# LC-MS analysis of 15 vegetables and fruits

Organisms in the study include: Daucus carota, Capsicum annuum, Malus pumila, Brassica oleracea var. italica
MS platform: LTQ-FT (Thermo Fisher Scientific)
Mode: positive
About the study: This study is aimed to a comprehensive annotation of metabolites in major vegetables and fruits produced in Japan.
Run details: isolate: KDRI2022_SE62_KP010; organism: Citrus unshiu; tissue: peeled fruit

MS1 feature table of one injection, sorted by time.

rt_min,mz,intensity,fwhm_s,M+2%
25.75,189.123,3.3e4,26,-
25.75,198.185,1.9e4,80,-
25.87,195.087,1.5e4,155,-
25.92,505.249,7.5e4,12,-
25.92,538.127,4.1e4,34,-
25.92,291.084,3.1e4,12,-
25.97,649.218,6.0e4,26,-
25.97,275.111,2.0e4,47,-
26.02,312.165,3.7e4,16,-
26.02,289.089,2.2e4,17,-
26.02,268.138,2.0e4,20,-
26.11,324.206,4.5e4,259,-
26.11,962.244,4.0e4,30,-
26.18,296.134,1.8e4,22,-
26.25,315.118,2.9e4,27,-
26.25,670.711,2.2e4,53,-
26.31,270.154,7.2e4,18,-
26.31,430.207,5.3e4,16,-
26.38,761.233,5.8e4,70,-
26.38,203.139,5.6e4,13,-
26.38,817.200,4.0e4,56,-
26.38,967.415,3.4e4,47,-
26.38,402.211,2.2e4,16,-
26.38,751.769,2.2e4,35,-
26.44,673.222,8.1e4,38,-
26.44,779.242,6.7e4,41,-
26.44,964.828,4.8e4,162,-
26.44,801.227,2.8e4,33,-
26.44,365.107,2.4e4,66,-
26.48,189.123,3.9e4,14,-
26.51,540.142,9.3e4,45,-
26.51,610.569,4.2e4,69,-
26.55,647.204,1.4e4,40,-
26.61,234.097,1.1e5,15,-
26.61,913.301,7.0e4,13,-
26.61,671.966,4.9e4,37,-
26.61,562.950,2.1e4,20,-
26.67,629.189,4.1e4,73,-
26.67,348.128,3.6e4,17,-
26.67,264.053,3.2e4,18,-
